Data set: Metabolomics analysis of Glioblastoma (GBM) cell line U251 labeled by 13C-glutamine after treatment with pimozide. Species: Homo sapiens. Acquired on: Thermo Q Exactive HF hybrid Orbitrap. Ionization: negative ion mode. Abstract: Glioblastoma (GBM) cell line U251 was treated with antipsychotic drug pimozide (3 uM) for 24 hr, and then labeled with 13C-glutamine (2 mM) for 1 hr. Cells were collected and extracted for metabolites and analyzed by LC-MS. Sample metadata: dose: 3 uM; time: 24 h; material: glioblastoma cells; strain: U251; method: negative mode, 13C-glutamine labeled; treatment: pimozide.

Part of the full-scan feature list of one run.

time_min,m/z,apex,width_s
7.27,481.228,2.5e5,1
7.27,533.095,2.5e5,1
7.27,308.016,2.5e5,4
7.27,321.028,2.3e5,3
7.27,344.085,2.3e5,2
7.27,321.155,2.2e5,2
7.27,435.058,2.2e5,2
7.27,113.060,2.0e5,1
7.27,465.233,1.9e5,2
7.27,259.004,1.7e5,1
7.27,363.070,4.6e5,2
7.27,406.996,3.6e5,4
7.27,573.040,3.3e5,3
7.27,305.005,3.0e5,4
7.27,514.050,2.5e5,2
7.27,87.009,2.4e5,31
7.27,587.054,2.3e5,2
7.27,224.989,2.3e5,2
7.27,469.228,2.2e5,1
7.27,582.039,2.0e5,1
7.28,130.087,2.1e5,27
7.28,87.682,1.9e5,1
7.28,65.346,1.8e5,3
7.28,387.963,2.0e5,3
7.30,332.967,1.7e5,5
7.30,210.962,2.1e5,21
7.31,466.937,1.4e6,5
7.31,481.957,2.0e5,5
7.31,426.981,1.1e6,6
7.31,452.922,5.4e5,5
7.31,345.982,3.5e5,5
7.31,317.951,3.1e5,5
7.31,332.921,7.6e5,8
7.31,534.924,5.7e5,5
7.31,616.928,3.3e5,4
7.31,494.968,8.9e5,5
7.31,360.952,6.8e5,8
7.31,292.965,3.4e5,13
7.31,181.976,3.1e5,8
7.31,576.972,2.4e5,5
7.31,520.909,2.0e5,5
7.32,400.909,4.1e5,6
7.32,564.914,2.8e5,5
7.32,630.944,3.1e5,5
7.32,510.943,2.8e5,5
7.32,104.953,2.2e5,14
7.32,578.930,1.9e5,5
7.32,480.953,1.6e6,5
7.32,384.935,1.5e6,6
7.32,346.937,1.1e6,8
7.32,548.940,7.3e5,5
7.32,414.924,7.3e5,7
7.32,428.940,5.5e5,8
7.32,562.956,5.3e5,5
7.32,482.912,4.9e5,6
7.32,496.927,4.7e5,6
7.32,508.984,3.0e5,5
7.32,440.997,2.7e5,5
7.32,442.955,2.5e5,7
7.32,550.899,2.5e5,5
7.32,602.912,2.3e5,4
7.32,644.959,1.8e5,3
7.32,373.010,1.8e5,6
7.33,468.896,2.0e5,6
7.33,662.101,8.9e5,3
7.33,730.089,4.5e5,3
7.33,374.968,1.9e5,7
7.34,196.947,2.9e5,21
7.34,364.038,1.8e5,2
7.34,328.963,1.8e5,3
7.34,306.981,2.5e5,3
7.35,238.993,5.7e5,3
7.35,171.006,1.4e6,3
7.35,282.035,1.0e6,3
7.35,350.023,3.8e5,3
7.36,418.010,1.8e5,3
7.37,453.995,1.8e5,3
7.37,343.047,5.0e5,3
7.38,302.051,1.3e6,2
7.38,447.987,1.7e5,2
7.38,410.031,1.2e6,2
7.38,432.013,7.1e5,2
7.38,358.017,2.9e5,2
7.38,500.000,2.5e5,3
7.38,424.047,2.0e5,2
7.38,386.006,1.9e5,2
7.38,364.023,4.8e5,2
7.38,521.982,2.1e5,3
7.38,426.005,1.8e5,2
7.40,229.011,5.8e5,3
7.40,296.999,2.6e5,3
7.41,300.049,1.8e5,3
7.41,310.067,1.8e5,4
7.41,376.003,1.7e5,3
7.41,371.989,2.3e5,3
7.42,236.014,2.2e5,3
7.42,225.009,5.3e5,3
7.42,357.974,2.7e5,3
7.42,304.002,2.7e5,3
7.42,226.013,1.5e6,3
7.42,294.000,5.7e5,3
7.42,203.027,4.9e5,3
7.42,296.051,3.5e5,5
7.42,242.079,3.1e5,4
7.42,305.960,2.1e5,3
7.42,204.031,1.3e6,3
7.42,289.986,7.6e5,3
7.42,218.046,2.2e5,3
7.42,378.054,1.7e5,5
7.43,200.017,1.7e6,3
7.43,88.040,3.7e5,4
7.43,386.022,3.1e5,4
7.43,241.987,2.4e5,3
7.43,308.015,2.1e5,3
7.43,154.012,2.1e5,3
7.43,237.973,3.1e5,3
7.43,214.033,3.0e5,3
7.43,202.024,1.7e5,3
7.44,168.043,1.3e6,5
7.44,91.050,4.0e5,3
7.44,364.039,2.9e5,4
7.44,361.987,2.4e5,3
7.44,229.067,2.4e5,4
7.44,292.996,2.0e5,3
7.45,130.958,3.0e5,28
7.45,69.009,1.8e5,18
7.46,168.991,3.9e5,3
7.47,198.049,2.0e5,15
7.49,287.994,2.0e5,3
7.50,275.087,1.9e5,3
7.51,451.946,2.3e5,4
7.51,435.972,5.1e5,4
7.51,487.009,3.8e5,2
7.51,253.992,2.8e5,3
7.51,389.967,3.1e5,4
7.52,247.984,1.6e6,3
7.52,421.063,1.6e6,2
7.52,443.045,1.4e6,2
7.52,278.015,1.0e6,3
7.52,314.013,7.0e5,3
7.52,351.968,3.1e5,3
7.52,554.997,2.5e5,3
7.52,457.953,2.2e5,3
7.52,281.986,2.1e5,3
7.52,329.987,1.8e5,3
7.52,315.971,1.3e6,3
7.52,465.027,7.8e5,2
7.52,382.000,7.1e5,3
7.52,383.958,6.1e5,3
7.52,449.987,3.0e5,4
7.52,321.979,2.6e5,3
7.52,210.950,2.4e5,3
7.52,397.974,1.8e5,4
7.52,120.981,5.9e5,3
7.52,481.001,1.8e5,2
7.55,229.011,4.0e5,4
7.59,382.550,2.0e5,3
7.59,69.009,1.8e5,2
7.63,259.022,9.2e5,4
7.63,327.009,2.6e5,4
7.64,696.044,5.6e5,4
7.64,188.957,2.3e5,3
7.64,333.058,1.3e6,3
7.64,644.030,3.0e5,3
7.64,401.046,2.1e5,3
7.64,166.975,5.4e5,3
7.65,193.017,3.0e5,18
7.65,147.012,1.6e6,16
7.65,174.955,2.1e5,16
7.65,718.025,2.1e5,3
7.66,214.999,2.4e5,25
7.67,131.046,3.1e5,4
7.69,103.015,2.6e5,16
7.70,149.007,1.7e6,5
7.70,254.926,1.4e6,2
7.70,297.106,7.6e5,3
7.70,322.913,4.5e5,2
7.70,167.018,3.6e5,5
7.70,154.947,3.0e5,11
7.70,189.039,2.9e5,6
7.70,338.888,2.3e5,3
7.70,300.931,2.0e5,2
7.70,173.957,1.8e5,13
7.70,336.928,1.7e5,2
7.70,205.083,3.4e5,1
7.70,169.014,2.3e5,2
7.70,145.050,2.0e5,2
7.70,209.045,1.8e5,6
7.71,203.067,9.3e5,1
7.71,131.035,8.9e5,1
7.71,208.934,7.2e5,1
7.71,270.900,4.2e5,2
7.71,117.019,3.8e5,1
7.71,116.928,3.5e5,1
7.71,210.931,3.1e5,1
7.71,72.993,1.7e5,6
7.71,147.030,3.8e5,1
7.71,268.941,2.8e5,3
7.71,186.939,2.2e5,2
7.71,136.024,1.1e6,1
7.71,134.865,4.3e5,1
7.71,374.885,2.4e5,2
7.71,115.003,2.4e5,1
7.71,121.029,2.3e5,2
7.71,129.019,2.0e5,1
7.71,229.046,1.8e5,3
7.71,111.009,5.1e5,1
7.71,248.918,3.2e5,2
7.71,280.141,3.1e5,3
7.71,154.928,2.9e5,8
7.71,94.995,2.6e5,1
7.71,115.022,2.4e5,1
7.71,114.019,2.0e5,1
7.71,60.016,1.8e5,24
7.72,246.960,1.1e6,7
7.72,138.985,1.1e6,1
7.72,395.083,2.7e5,2
7.72,368.877,2.5e5,2
7.72,146.946,2.0e5,3
7.72,352.903,6.2e5,2
7.72,426.856,2.8e5,2
7.72,366.918,2.3e5,2
7.72,166.975,1.3e6,2
7.72,373.101,1.1e6,2
7.72,300.889,8.9e5,5
7.72,404.874,7.5e5,4
7.72,289.032,6.7e5,3
7.72,276.128,4.6e5,3
7.72,306.897,4.4e5,3
7.72,271.999,4.0e5,6
7.72,358.868,4.0e5,3
7.72,448.003,3.6e5,5
7.72,478.827,3.4e5,2
7.72,286.944,2.5e5,2
7.72,166.961,2.5e5,6
7.72,420.848,2.4e5,2
7.72,513.096,2.2e5,2
7.72,592.777,1.9e5,2
7.72,598.786,1.9e5,1
7.72,214.934,1.7e5,2
7.73,180.931,1.4e6,6
7.73,298.931,7.5e5,5
7.73,264.952,2.7e5,2
7.73,262.933,2.2e5,3
7.73,674.782,1.7e5,2
7.73,266.904,5.2e5,5
7.73,570.796,3.4e5,3
7.73,456.845,1.4e6,4
7.73,352.861,1.0e6,4
7.73,247.057,7.8e5,3
7.73,576.804,4.6e5,3
7.73,472.819,4.2e5,4
7.73,234.913,3.4e5,5
7.73,238.910,3.2e5,5
7.73,318.876,3.1e5,4
7.73,387.009,2.3e5,2
7.73,518.112,1.9e5,1
7.73,554.823,9.2e5,3
7.73,450.837,7.2e5,4
7.73,643.957,1.7e5,3
7.73,750.778,1.9e5,1
7.74,165.960,2.8e5,6
7.74,545.979,3.8e5,3
7.74,214.892,2.6e5,5
7.74,330.879,1.7e6,4
7.74,428.855,1.1e6,3
7.74,334.879,8.3e5,3
7.74,275.088,2.5e5,3
7.74,526.832,2.5e5,2
7.74,394.846,2.1e5,2
7.74,728.793,1.7e5,1
7.74,523.998,6.6e5,3
7.74,296.894,4.9e5,3
7.74,316.909,4.2e5,3
7.74,175.946,2.5e5,4
7.74,356.861,2.2e5,2
7.74,369.977,1.9e5,1
7.75,510.858,1.3e6,3
7.75,630.818,7.1e5,2
7.75,236.902,6.1e5,3
7.75,652.799,4.1e5,3
7.75,414.845,2.5e5,2
7.75,69.009,2.5e5,9
7.75,189.052,1.2e6,4
7.75,276.895,3.0e5,3
7.75,668.771,1.8e5,1
7.75,390.900,7.5e5,3
7.75,548.813,4.6e5,3
7.75,414.886,2.8e5,3
7.75,505.988,2.0e5,2
7.75,132.946,3.7e5,5
7.76,306.944,4.6e5,3
7.76,422.086,1.8e5,1
7.76,252.924,7.9e5,5
7.76,226.977,5.5e5,5
7.76,685.007,3.1e5,3
7.77,613.140,9.1e5,3
7.77,356.999,2.6e5,3
7.77,234.901,2.0e5,3
7.77,154.975,1.8e5,1
7.77,282.962,9.2e5,3
7.77,568.056,3.5e5,2
7.77,588.032,1.8e5,2
7.77,215.010,2.9e5,622
7.78,196.895,1.1e6,5
7.78,587.029,7.7e5,3
7.78,500.971,2.0e5,2
7.78,286.944,2.8e5,3
7.78,406.004,1.7e5,3
7.78,186.939,1.7e5,4
7.78,259.022,6.0e5,10
7.78,111.009,4.5e5,2
7.78,322.044,3.4e5,4
7.78,115.022,1.9e5,2
7.79,424.976,2.5e5,4
7.79,114.019,1.7e5,2
7.80,136.024,9.2e5,2
7.80,261.072,7.2e5,1
7.80,134.865,5.5e5,3
7.80,115.003,2.4e5,2
7.80,129.019,2.3e5,2
7.80,254.926,9.0e5,5
7.80,165.019,7.0e5,2
7.80,132.868,5.5e5,3
7.80,147.030,4.5e5,1
7.80,226.986,4.0e5,1
7.80,121.029,2.5e5,3
7.80,208.934,1.2e6,1
7.80,210.931,5.3e5,1
7.80,116.928,4.6e5,2
7.80,270.899,3.6e5,5
7.80,130.958,2.8e5,30
7.80,286.911,2.4e5,1
7.80,268.941,2.4e5,4
7.80,322.913,2.3e5,6
7.80,161.045,2.0e5,1
7.80,131.035,5.7e5,1
7.80,117.019,4.7e5,1
7.82,319.043,5.0e5,5
7.82,173.957,2.3e5,35
7.83,154.947,3.3e5,40
7.84,114.990,2.4e5,32
7.84,180.973,9.5e5,21
7.84,194.988,8.3e5,24
7.84,248.960,5.3e5,14
7.84,128.004,3.7e5,35
7.84,134.047,3.6e5,11
7.84,342.087,2.9e5,5
7.84,278.949,1.7e5,12
7.84,262.975,6.2e5,12
7.84,218.963,5.8e5,37
7.84,276.991,3.0e5,12
7.84,274.954,2.0e5,5
7.85,206.967,7.0e5,5
7.86,209.004,2.8e5,31
7.87,330.963,2.3e5,14
7.88,86.008,1.7e5,83
7.88,221.060,1.3e6,3
7.88,338.066,1.7e5,3
7.89,243.042,3.5e5,3
7.89,349.053,1.7e5,4
7.89,102.957,3.0e5,35
7.90,344.978,1.7e5,11
7.94,425.080,4.3e5,3
7.94,430.097,3.4e5,3
7.95,214.999,1.9e5,53
7.97,191.067,4.7e5,4
7.99,364.986,3.0e5,5
7.99,312.973,2.6e5,4
7.99,151.004,1.8e5,5
8.00,621.178,1.0e6,3
8.00,638.143,8.3e5,3
8.00,633.126,6.2e5,3
8.00,224.989,5.3e5,4
8.00,643.160,3.0e5,3
8.00,660.125,2.3e5,3
8.00,267.016,2.3e5,3
8.00,226.985,7.6e5,3
8.00,207.049,4.1e5,6
8.00,195.013,3.4e5,5
8.00,305.068,2.1e5,3
8.00,302.966,2.0e5,3
8.00,655.109,1.8e5,3
8.00,307.577,2.8e5,3
8.00,167.018,1.5e6,5
8.00,208.934,3.3e5,3
8.01,290.967,2.2e5,3
8.01,150.007,1.8e5,5
8.06,164.947,7.9e5,4
8.06,186.929,5.2e5,4
8.14,601.008,3.4e5,3
8.14,300.000,6.4e5,3
8.19,442.016,9.8e5,4
8.19,463.998,1.8e5,4
8.22,402.010,7.8e5,4
8.25,308.978,6.1e5,3
8.26,69.009,1.9e5,3
8.37,527.969,5.7e5,25
8.38,360.970,1.3e6,4
8.38,376.944,2.1e5,4
